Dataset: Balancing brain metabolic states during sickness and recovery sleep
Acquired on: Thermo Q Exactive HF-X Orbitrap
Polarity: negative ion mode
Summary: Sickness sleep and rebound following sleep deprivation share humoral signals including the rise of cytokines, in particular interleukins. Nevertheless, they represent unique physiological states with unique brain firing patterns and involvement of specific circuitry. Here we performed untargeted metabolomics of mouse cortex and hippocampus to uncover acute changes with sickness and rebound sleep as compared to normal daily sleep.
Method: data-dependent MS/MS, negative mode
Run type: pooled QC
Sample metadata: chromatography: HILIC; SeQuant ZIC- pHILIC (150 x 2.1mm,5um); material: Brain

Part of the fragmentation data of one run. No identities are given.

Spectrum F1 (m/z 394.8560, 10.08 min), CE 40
BEGIN PEAKS
278.868:100
296.879:69
78.959:17
394.856:8
232.007:3
278.833:3
323.079:2
170.056:2
205.051:1
236.863:1
100.078:1
END PEAKS

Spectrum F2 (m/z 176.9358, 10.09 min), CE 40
BEGIN PEAKS
78.959:100
158.925:27
176.936:23
END PEAKS

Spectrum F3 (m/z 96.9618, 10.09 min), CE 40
BEGIN PEAKS
78.959:100
END PEAKS

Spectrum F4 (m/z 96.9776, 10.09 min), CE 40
BEGIN PEAKS
78.959:100
END PEAKS

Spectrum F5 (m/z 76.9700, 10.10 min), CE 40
BEGIN PEAKS
76.970:100
59.985:2
59.967:2
61.964:1
END PEAKS

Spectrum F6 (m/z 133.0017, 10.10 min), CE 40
BEGIN PEAKS
115.004:100
71.014:51
72.993:12
89.024:7
END PEAKS

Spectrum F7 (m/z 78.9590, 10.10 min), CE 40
BEGIN PEAKS
78.959:100
END PEAKS

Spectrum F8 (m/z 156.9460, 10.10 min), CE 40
BEGIN PEAKS
78.959:100
156.946:90
138.936:1
END PEAKS

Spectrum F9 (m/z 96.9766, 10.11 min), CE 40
BEGIN PEAKS
78.959:100
END PEAKS

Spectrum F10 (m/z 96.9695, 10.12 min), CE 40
BEGIN PEAKS
78.959:100
96.969:19
END PEAKS

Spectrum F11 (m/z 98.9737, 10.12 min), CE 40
BEGIN PEAKS
80.963:100
78.959:37
98.974:27
71.014:3
57.034:3
END PEAKS

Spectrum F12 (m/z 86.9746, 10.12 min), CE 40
BEGIN PEAKS
78.959:100
52.686:3
85.444:3
END PEAKS

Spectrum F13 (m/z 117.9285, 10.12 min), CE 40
BEGIN PEAKS
117.929:100
100.926:24
74.024:2
74.033:1
50.929:1
END PEAKS

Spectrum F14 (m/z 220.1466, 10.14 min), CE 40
BEGIN PEAKS
220.147:100
205.124:27
78.959:13
148.053:6
104.035:1
55.044:1
78.092:1
89.949:1
149.954:1
END PEAKS

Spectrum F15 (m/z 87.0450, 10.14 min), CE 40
BEGIN PEAKS
87.045:100
78.959:46
END PEAKS

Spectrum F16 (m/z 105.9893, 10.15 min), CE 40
BEGIN PEAKS
78.959:100
59.996:80
105.989:10
END PEAKS

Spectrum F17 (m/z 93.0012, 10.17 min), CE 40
BEGIN PEAKS
74.991:100
76.987:59
73.011:45
93.001:34
65.039:26
END PEAKS

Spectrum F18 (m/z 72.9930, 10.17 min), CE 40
BEGIN PEAKS
73.029:100
72.993:18
END PEAKS

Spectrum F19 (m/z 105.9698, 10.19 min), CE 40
BEGIN PEAKS
59.996:100
78.959:100
105.970:4
END PEAKS

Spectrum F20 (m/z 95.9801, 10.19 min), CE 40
BEGIN PEAKS
78.959:100
77.970:24
95.980:9
END PEAKS

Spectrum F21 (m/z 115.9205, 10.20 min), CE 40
BEGIN PEAKS
115.921:100
99.926:57
72.017:11
71.014:4
98.024:2
72.054:1
END PEAKS

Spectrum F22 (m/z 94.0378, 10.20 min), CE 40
BEGIN PEAKS
94.038:100
76.970:71
66.035:10
75.990:2
82.079:1
END PEAKS

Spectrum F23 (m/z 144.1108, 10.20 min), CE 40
BEGIN PEAKS
144.111:100
99.926:43
101.061:12
100.933:6
END PEAKS

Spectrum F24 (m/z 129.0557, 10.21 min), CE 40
BEGIN PEAKS
85.029:100
129.055:61
59.014:44
57.034:41
92.975:33
111.045:30
85.066:28
END PEAKS

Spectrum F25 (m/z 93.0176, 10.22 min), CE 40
BEGIN PEAKS
74.991:100
76.988:56
73.011:40
65.040:33
END PEAKS

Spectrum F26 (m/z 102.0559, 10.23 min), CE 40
BEGIN PEAKS
102.056:100
73.029:36
END PEAKS

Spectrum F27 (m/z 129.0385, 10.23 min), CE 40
BEGIN PEAKS
129.039:100
85.029:28
111.045:16
59.014:16
58.993:13
83.050:13
END PEAKS

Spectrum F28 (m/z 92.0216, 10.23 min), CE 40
BEGIN PEAKS
75.990:100
74.991:30
92.021:17
75.994:14
59.967:7
60.967:6
70.882:3
73.011:2
75.962:2
END PEAKS

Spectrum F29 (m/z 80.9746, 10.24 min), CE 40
BEGIN PEAKS
80.975:100
78.959:99
62.964:6
END PEAKS

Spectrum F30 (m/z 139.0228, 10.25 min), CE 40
BEGIN PEAKS
139.023:100
78.959:92
109.025:34
111.009:7
64.052:3
90.125:3
END PEAKS

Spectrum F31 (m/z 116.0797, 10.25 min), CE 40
BEGIN PEAKS
99.926:100
116.080:10
73.029:6
72.017:5
71.014:2
100.926:2
59.014:1
87.046:1
END PEAKS

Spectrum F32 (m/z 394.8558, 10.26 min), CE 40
BEGIN PEAKS
278.869:100
296.879:80
78.959:18
394.856:7
196.894:3
158.163:2
195.793:2
END PEAKS

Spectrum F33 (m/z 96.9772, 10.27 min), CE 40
BEGIN PEAKS
78.959:100
END PEAKS

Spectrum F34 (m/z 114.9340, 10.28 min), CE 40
BEGIN PEAKS
71.014:100
114.934:56
71.050:19
97.931:17
72.069:7
END PEAKS

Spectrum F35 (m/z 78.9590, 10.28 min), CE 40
BEGIN PEAKS
78.959:100
END PEAKS

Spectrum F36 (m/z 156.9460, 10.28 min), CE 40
BEGIN PEAKS
78.959:100
156.946:85
138.936:2
END PEAKS

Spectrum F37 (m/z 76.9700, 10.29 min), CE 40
BEGIN PEAKS
76.970:100
59.985:3
59.967:2
61.964:1
END PEAKS

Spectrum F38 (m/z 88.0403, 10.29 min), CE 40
BEGIN PEAKS
88.040:100
52.237:5
END PEAKS

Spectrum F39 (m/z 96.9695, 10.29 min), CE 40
BEGIN PEAKS
78.959:100
96.970:18
END PEAKS

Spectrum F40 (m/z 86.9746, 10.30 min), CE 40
BEGIN PEAKS
78.959:100
63.870:3
END PEAKS

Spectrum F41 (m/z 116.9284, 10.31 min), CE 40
BEGIN PEAKS
100.926:100
74.025:4
74.033:2
101.924:2
91.971:2
END PEAKS

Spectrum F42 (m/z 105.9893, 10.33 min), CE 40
BEGIN PEAKS
59.996:100
78.959:59
105.989:10
END PEAKS

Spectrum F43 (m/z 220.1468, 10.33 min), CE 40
BEGIN PEAKS
220.147:100
205.123:27
78.959:6
148.053:6
134.028:3
120.012:2
55.044:1
189.014:1
55.036:1
168.197:1
73.101:1
END PEAKS

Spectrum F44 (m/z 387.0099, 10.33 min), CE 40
BEGIN PEAKS
96.969:100
78.959:84
289.033:38
194.900:12
312.004:10
61.973:8
162.020:8
265.887:8
END PEAKS

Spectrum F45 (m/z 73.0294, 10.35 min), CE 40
BEGIN PEAKS
73.029:100
60.062:1
END PEAKS

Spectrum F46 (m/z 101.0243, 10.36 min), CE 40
BEGIN PEAKS
101.024:100
57.034:81
END PEAKS

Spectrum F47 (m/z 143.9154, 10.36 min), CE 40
BEGIN PEAKS
99.926:100
143.915:11
65.423:4
141.386:3
118.651:3
57.671:3
97.337:3
99.147:3
142.391:3
54.668:3
END PEAKS

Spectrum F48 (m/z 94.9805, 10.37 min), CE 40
BEGIN PEAKS
78.959:100
77.970:40
END PEAKS

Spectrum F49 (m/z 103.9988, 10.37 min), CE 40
BEGIN PEAKS
60.009:100
74.024:80
72.009:41
60.968:18
END PEAKS

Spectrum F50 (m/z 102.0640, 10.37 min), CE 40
BEGIN PEAKS
102.064:100
73.029:43
84.045:10
END PEAKS

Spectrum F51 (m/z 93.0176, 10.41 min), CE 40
BEGIN PEAKS
74.991:100
76.988:69
73.011:43
65.040:23
END PEAKS

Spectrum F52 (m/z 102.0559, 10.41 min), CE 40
BEGIN PEAKS
102.056:100
73.029:31
85.972:7
END PEAKS

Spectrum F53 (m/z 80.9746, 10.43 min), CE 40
BEGIN PEAKS
80.975:100
78.959:96
62.964:6
END PEAKS

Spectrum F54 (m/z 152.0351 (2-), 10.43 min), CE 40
BEGIN PEAKS
152.035:100
122.037:25
80.965:9
137.019:4
78.959:4
135.032:2
90.924:2
213.754:2
71.013:2
186.798:1
60.189:1
149.026:1
230.970:1
74.025:1
END PEAKS

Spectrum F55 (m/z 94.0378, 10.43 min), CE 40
BEGIN PEAKS
94.038:100
76.970:82
66.035:10
75.990:4
78.973:2
74.011:2
END PEAKS

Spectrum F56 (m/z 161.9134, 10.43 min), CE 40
BEGIN PEAKS
115.921:100
161.913:17
78.959:6
144.892:2
122.060:1
END PEAKS

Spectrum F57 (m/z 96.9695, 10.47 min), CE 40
BEGIN PEAKS
78.959:100
96.969:18
END PEAKS

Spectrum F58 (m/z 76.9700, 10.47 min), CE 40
BEGIN PEAKS
76.970:100
59.985:4
59.967:2
61.964:1
END PEAKS

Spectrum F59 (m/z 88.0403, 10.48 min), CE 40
BEGIN PEAKS
88.040:100
61.403:5
86.228:5
74.373:5
82.103:5
END PEAKS

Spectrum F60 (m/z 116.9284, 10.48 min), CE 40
BEGIN PEAKS
100.926:100
74.024:3
72.009:2
80.870:2
END PEAKS

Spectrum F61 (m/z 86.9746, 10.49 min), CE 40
BEGIN PEAKS
78.959:100
71.558:3
55.529:3
51.272:3
END PEAKS

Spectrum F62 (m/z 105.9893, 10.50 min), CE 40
BEGIN PEAKS
59.996:100
78.959:46
105.989:13
55.939:2
END PEAKS

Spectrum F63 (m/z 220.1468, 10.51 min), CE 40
BEGIN PEAKS
220.147:100
205.123:27
148.053:7
78.959:2
205.102:2
55.039:1
55.036:1
55.047:1
55.044:1
END PEAKS

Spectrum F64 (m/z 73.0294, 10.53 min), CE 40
BEGIN PEAKS
73.029:100
71.014:1
END PEAKS

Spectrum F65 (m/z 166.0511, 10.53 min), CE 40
BEGIN PEAKS
166.054:100
79.957:51
68.996:10
80.965:3
136.053:3
150.009:2
122.033:1
END PEAKS

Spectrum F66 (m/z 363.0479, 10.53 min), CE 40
BEGIN PEAKS
78.959:100
96.969:11
211.001:6
212.005:4
151.046:3
150.042:2
133.015:2
134.019:2
304.281:1
END PEAKS

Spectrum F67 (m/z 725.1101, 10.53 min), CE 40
BEGIN PEAKS
78.959:100
362.051:59
96.970:10
211.001:7
150.042:5
232.741:3
133.015:2
257.110:2
371.330:2
440.396:2
END PEAKS

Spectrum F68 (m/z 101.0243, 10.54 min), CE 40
BEGIN PEAKS
101.025:100
57.034:59
END PEAKS

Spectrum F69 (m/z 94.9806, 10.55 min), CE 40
BEGIN PEAKS
78.959:100
77.970:78
76.970:1
90.062:1
END PEAKS

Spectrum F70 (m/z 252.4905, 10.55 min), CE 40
BEGIN PEAKS
78.959:100
234.924:32
158.925:13
79.957:12
134.047:10
231.931:10
216.913:7
215.748:6
55.940:6
192.070:5
END PEAKS

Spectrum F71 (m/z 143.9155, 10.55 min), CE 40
BEGIN PEAKS
99.926:100
143.915:10
100.926:3
63.052:2
57.054:2
END PEAKS

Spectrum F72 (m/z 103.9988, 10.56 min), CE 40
BEGIN PEAKS
60.009:100
74.025:78
72.009:41
END PEAKS

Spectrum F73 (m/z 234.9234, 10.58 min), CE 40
BEGIN PEAKS
234.924:100
220.147:78
216.911:29
78.959:15
205.124:9
190.848:9
156.935:8
178.100:5
220.122:3
208.859:3
156.895:2
99.926:2
215.958:2
77.038:1
END PEAKS

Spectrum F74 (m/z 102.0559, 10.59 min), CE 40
BEGIN PEAKS
102.056:100
73.030:35
54.979:6
52.008:6
END PEAKS

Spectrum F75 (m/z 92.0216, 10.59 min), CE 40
BEGIN PEAKS
75.990:100
74.991:24
75.994:13
92.022:11
60.967:6
59.967:6
52.973:2
57.920:2
END PEAKS

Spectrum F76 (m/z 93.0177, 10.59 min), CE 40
BEGIN PEAKS
74.991:100
76.988:57
73.011:47
65.039:27
END PEAKS

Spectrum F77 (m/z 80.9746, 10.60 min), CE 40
BEGIN PEAKS
78.959:100
80.975:98
62.964:5
END PEAKS

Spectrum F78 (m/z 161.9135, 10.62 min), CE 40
BEGIN PEAKS
115.921:100
161.914:18
78.959:4
61.988:2
116.921:2
99.926:2
140.855:1
112.090:1
112.137:1
END PEAKS

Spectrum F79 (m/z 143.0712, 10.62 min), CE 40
BEGIN PEAKS
99.926:100
143.072:17
END PEAKS

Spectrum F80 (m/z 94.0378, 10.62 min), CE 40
BEGIN PEAKS
94.038:100
76.970:79
66.035:11
75.990:4
66.043:2
END PEAKS

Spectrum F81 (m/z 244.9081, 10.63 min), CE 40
BEGIN PEAKS
244.908:100
78.959:5
144.027:4
147.037:4
214.907:3
END PEAKS

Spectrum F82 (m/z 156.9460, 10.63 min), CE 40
BEGIN PEAKS
78.959:100
156.946:92
138.936:2
END PEAKS

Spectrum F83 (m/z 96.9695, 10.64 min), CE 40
BEGIN PEAKS
78.959:100
96.970:18
END PEAKS

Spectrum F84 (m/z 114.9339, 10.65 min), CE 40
BEGIN PEAKS
114.934:100
97.931:22
71.050:21
71.014:6
END PEAKS

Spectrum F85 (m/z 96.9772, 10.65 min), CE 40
BEGIN PEAKS
78.959:100
END PEAKS

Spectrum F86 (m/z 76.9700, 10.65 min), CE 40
BEGIN PEAKS
76.970:100
59.985:3
59.967:2
61.964:1
END PEAKS

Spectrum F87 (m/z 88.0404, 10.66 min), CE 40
BEGIN PEAKS
88.040:100
64.089:6
END PEAKS

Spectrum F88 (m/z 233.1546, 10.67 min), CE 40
BEGIN PEAKS
233.155:100
78.959:7
96.970:5
83.050:3
115.920:2
187.857:2
212.015:2
END PEAKS

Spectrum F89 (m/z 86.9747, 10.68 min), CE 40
BEGIN PEAKS
78.959:100
76.980:1
71.100:1
END PEAKS

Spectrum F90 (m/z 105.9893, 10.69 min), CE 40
BEGIN PEAKS
59.996:100
78.959:47
105.989:13
94.103:2
71.922:2
END PEAKS

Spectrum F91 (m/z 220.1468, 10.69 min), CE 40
BEGIN PEAKS
220.147:100
205.123:27
148.053:6
78.959:3
55.036:1
55.039:1
55.044:1
137.025:1
END PEAKS
